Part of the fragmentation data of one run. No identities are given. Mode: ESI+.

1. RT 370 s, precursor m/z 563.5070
111.1159|2399; 221.1924|753; 249.2165|847; 273.2560|909; 419.3902|894; 434.4039|768; 525.4730|862; 527.4883|800;
543.4832|2209; 544.4943|737; 545.4916|4451; 546.5054|1583; 547.5032|878; 559.5031|737; 560.5157|5815; 561.3562|768;
561.4845|10000; 563.4990|1348

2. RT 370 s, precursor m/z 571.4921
95.0497|1343; 124.1171|1611; 161.1328|2047; 179.1818|2281; 195.1382|1309; 197.1283|1644; 235.1425|1309; 238.2057|1544;
255.2325|2517; 279.2338|10000; 281.2502|3892; 284.3070|1544; 299.2600|5200; 413.4922|1443; 557.4748|1846; 569.4174|2316;
569.4639|1410; 571.4860|1477

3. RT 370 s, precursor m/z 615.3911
143.1063|915; 217.0360|828; 225.1001|828; 245.2300|1133; 263.2415|850; 279.2358|1765; 303.2269|784; 317.2090|1372;
335.2222|784; 337.1490|937; 337.2388|2374; 339.1644|1089; 339.2516|10000; 340.2567|1046; 438.3581|806; 474.2699|915;
477.3836|828; 613.4395|2527

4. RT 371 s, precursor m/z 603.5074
82.9435|921; 206.8888|400; 268.1382|449; 284.8207|691; 391.2976|473; 403.2747|388; 409.3031|339; 439.2810|449;
458.3344|400; 547.3610|327; 566.3649|400; 585.4773|327; 590.5195|376; 593.7552|339; 600.4123|364; 600.4724|2910;
601.4218|1078; 601.4777|10000

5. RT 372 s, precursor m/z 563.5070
97.0998|1198; 147.1168|906; 265.2209|1359; 281.2986|906; 427.3912|987; 434.4001|971; 525.4738|939; 527.4818|2491;
528.4792|1327; 529.5008|1554; 543.4772|2542; 545.4973|6748; 546.5059|1602; 547.4926|1068; 547.5208|1084; 559.5485|939;
560.5215|10000; 561.4838|6924

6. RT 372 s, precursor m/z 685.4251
162.9006|921; 283.2658|1283; 370.1917|1086; 372.1781|1118; 384.2701|1250; 403.0068|1283; 403.1926|987; 421.2315|1382;
451.2357|1611; 514.4718|1250; 565.6078|1415; 601.4404|1020; 646.4449|1316; 647.4530|1283; 649.3318|1086; 671.5120|1118;
683.3540|1481; 685.4333|10000

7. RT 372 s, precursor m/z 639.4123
185.0058|1117; 283.1045|1008; 355.1573|1226; 361.2315|1908; 382.3224|1144; 437.3193|1226; 471.2704|981; 579.4650|2017;
595.0839|1335; 599.4656|981; 601.4241|3052; 603.1636|1117; 603.4327|10000; 604.4305|2751; 619.4323|1526; 636.4130|1389;
637.3697|1063; 637.4497|1689

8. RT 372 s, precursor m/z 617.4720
274.9341|308; 279.2307|624; 317.2065|388; 319.2280|616; 337.1661|1270; 337.2387|1503; 338.1618|283; 338.2388|338;
339.1723|338; 339.2493|1932; 343.2235|359; 349.9685|278; 476.0036|274; 540.0095|726; 615.3894|380; 615.4583|2317;
615.5778|975; 617.4740|10000

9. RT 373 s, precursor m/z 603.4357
179.0679|489; 281.2445|559; 285.1097|615; 303.2283|698; 320.2243|782; 321.2385|475; 324.2036|2012; 325.1971|531;
458.3441|852; 486.3555|670; 545.3184|489; 545.4398|475; 561.3018|517; 563.3602|489; 600.4681|4316; 601.4000|740;
601.4777|10000; 603.4384|2864

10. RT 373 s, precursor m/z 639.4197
267.1310|1289; 297.9563|980; 324.2039|2213; 340.1694|1008; 341.2028|980; 342.2150|980; 359.1556|1876; 361.2388|3054;
500.3724|980; 579.4555|1512; 580.3783|1008; 601.4299|5713; 603.4360|10000; 604.4457|4734; 605.4402|1261; 635.4278|1428;
636.4543|1597; 637.4423|3977

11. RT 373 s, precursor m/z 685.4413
132.9861|527; 190.9085|663; 269.1335|512; 341.0177|512; 402.1879|828; 402.9030|632; 426.0167|512; 567.4162|602;
625.4327|1371; 629.3421|587; 630.5621|542; 644.4402|482; 645.4341|708; 647.4620|663; 648.4625|557; 659.3872|602;
683.5170|677; 685.4330|10000

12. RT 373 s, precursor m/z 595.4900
211.1794|2024; 263.2356|3567; 279.2328|10000; 280.2354|2627; 281.2449|5352; 282.2564|2869; 297.2498|2434; 299.2640|2676;
309.3286|2192; 310.3072|3469; 317.2054|2627; 321.2395|3518; 343.2276|3132; 531.4833|2771; 547.4737|2434; 592.4653|3469;
593.4805|7930; 593.5954|4553

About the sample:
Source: Homo sapiens
Mass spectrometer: maXis
Preparation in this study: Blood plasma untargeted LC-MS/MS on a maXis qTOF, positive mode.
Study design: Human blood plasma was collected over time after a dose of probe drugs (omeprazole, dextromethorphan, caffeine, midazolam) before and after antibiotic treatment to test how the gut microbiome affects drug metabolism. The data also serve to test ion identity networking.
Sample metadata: time: 300 min after dosing; method: LC-MS/MS positive mode maXis; material: blood plasma; treatment: probe drugs (omeprazole, dextromethorphan, caffeine, midazolam); clinical group: before antibiotics
Study: INN - Drug Metabolism Blood
Repository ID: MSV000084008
